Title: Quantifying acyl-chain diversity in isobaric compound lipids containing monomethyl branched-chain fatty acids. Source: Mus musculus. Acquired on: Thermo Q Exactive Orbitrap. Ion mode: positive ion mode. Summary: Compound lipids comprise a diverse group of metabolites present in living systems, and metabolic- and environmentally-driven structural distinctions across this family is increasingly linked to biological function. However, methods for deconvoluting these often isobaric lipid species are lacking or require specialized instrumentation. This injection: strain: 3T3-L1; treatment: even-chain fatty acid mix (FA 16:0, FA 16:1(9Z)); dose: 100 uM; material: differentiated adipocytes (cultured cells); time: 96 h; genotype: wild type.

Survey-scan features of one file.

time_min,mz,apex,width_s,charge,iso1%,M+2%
25.57,313.2730,1.1e6,14,-,-,-
25.57,884.8286,1.1e6,5,-,-,-
25.57,601.5185,7.2e5,8,-,-,-
25.58,1601.4575,2.2e6,5,1,129,84
25.59,792.7073,2.8e6,4,-,-,-
25.59,807.7278,2.7e6,14,-,-,-
25.59,797.6637,1.4e6,7,-,-,-
25.61,844.6865,2.0e6,11,-,-,-
25.61,521.4925,1.4e6,12,-,-,-
25.61,548.4748,1.3e6,12,-,-,-
25.61,817.6702,1.3e6,6,-,-,-
25.62,881.8334,4.0e6,9,-,-,-
25.62,1606.4134,2.6e6,8,1,93,75
25.62,1685.4608,9.2e5,7,-,-,-
25.64,495.4765,6.9e5,7,-,-,-
25.64,908.8076,6.7e5,11,-,-,-
25.65,547.4714,3.3e6,10,-,-,-
25.65,881.7459,8.7e5,9,-,-,-
25.65,818.6723,5.3e5,5,-,-,-
25.67,899.7884,1.7e6,8,-,-,-
25.67,521.4558,1.6e6,10,1,36,-
25.67,882.8383,1.0e6,9,-,-,-
25.67,493.4611,3.4e5,5,-,-,-
25.68,938.8148,1.8e6,6,1,67,-
25.68,766.7271,9.9e5,9,1,73,-
25.68,1646.4434,6.3e5,5,1,134,61
25.68,1672.4571,5.8e5,9,1,121,86
25.69,778.7269,1.9e6,9,1,61,-
25.69,833.7421,1.1e6,3,-,-,-
25.69,760.5833,1.0e6,3,-,-,-
25.69,240.2681,5.0e5,7,-,-,-
25.69,831.7616,4.7e5,6,-,-,-
25.71,566.5216,5.0e5,7,-,-,-
25.71,507.4772,4.0e5,5,-,-,-
25.71,523.5071,3.5e5,6,-,-,-
25.72,436.3416,2.5e6,12,-,-,-
25.72,450.3570,1.3e6,12,1,45,-
25.72,905.7578,1.2e6,9,1,82,27
25.72,413.2656,1.1e6,6,-,-,-
25.72,956.8630,6.0e5,8,1,60,-
25.72,917.7583,5.7e5,5,1,59,-
25.72,984.8913,3.8e5,7,-,-,-
25.74,930.8474,3.1e6,9,1,63,-
25.74,493.4076,1.4e6,10,-,-,-
25.74,909.7300,1.0e6,6,1,81,-
25.74,887.7457,7.2e5,7,-,-,-
25.74,929.8294,6.6e5,11,-,-,-
25.74,942.8450,4.2e5,4,-,-,-
25.74,435.3209,3.3e5,7,-,-,-
25.75,945.8665,2.5e6,12,-,-,-
25.75,815.7094,9.4e5,7,-,-,-
25.75,891.7399,5.6e5,7,1,76,-
25.75,1698.4738,5.4e5,9,1,118,-
25.75,480.3948,5.0e5,15,-,-,-
25.75,1724.4915,4.5e5,4,1,97,-
25.77,972.8943,2.8e6,7,1,61,21
25.77,915.8171,2.6e6,14,-,-,-
25.77,1738.5080,8.0e5,6,1,156,84
25.77,617.5498,4.9e5,4,-,-,-
25.77,534.4510,3.7e5,8,-,-,-
25.77,765.5763,3.7e5,7,-,-,-
25.77,722.5047,3.2e5,6,-,-,-
25.78,856.7754,2.5e6,7,1,62,-
25.78,603.5341,2.2e6,8,1,53,-
25.78,950.8158,1.6e6,8,1,67,-
25.78,465.3762,1.4e6,13,1,17,-
25.78,970.8783,6.8e5,12,1,54,-
25.78,261.1479,4.4e5,10,-,-,-
25.79,883.7144,3.7e6,7,1,44,21
25.79,1712.4923,2.7e6,6,1,144,76
25.81,833.7416,2.4e6,3,-,-,-
25.81,760.5840,2.1e6,6,-,-,-
25.81,894.7910,1.5e6,8,1,79,-
25.81,732.5524,1.3e6,3,-,-,-
25.81,780.7062,1.3e6,7,-,-,-
25.81,790.6913,1.2e6,5,-,-,-
25.81,782.7215,1.2e6,7,-,-,-
25.81,766.6901,8.0e5,7,-,-,-
25.81,768.7063,7.9e5,5,-,-,-
25.81,825.6933,6.0e5,5,-,-,-
25.81,764.5734,5.9e5,11,-,-,-
25.82,561.5234,2.5e6,9,1,47,-
25.82,845.7589,1.1e6,8,-,-,-
25.82,215.6949,7.9e5,9,-,-,-
25.82,931.7723,7.4e5,9,-,-,-
25.82,1708.5366,6.1e5,4,-,-,-
25.82,549.5224,4.1e5,7,-,-,-
25.84,591.5340,3.2e6,9,1,33,-
25.84,924.8000,2.7e6,7,1,82,-
25.84,215.9456,4.6e5,9,-,-,-
25.85,1686.4761,3.3e6,8,1,119,69
25.85,1681.5195,8.5e5,6,1,158,-
25.87,658.6125,9.8e5,8,-,-,-
25.88,857.6984,3.6e6,8,1,66,28
25.88,869.7816,1.9e6,8,1,36,-
25.88,385.3457,6.4e5,8,-,-,-
25.88,209.4417,6.2e5,9,-,-,-
25.89,209.1910,1.1e6,9,-,-,-
25.89,659.6154,7.1e5,6,-,-,-
25.91,1655.5044,2.2e6,7,1,102,53
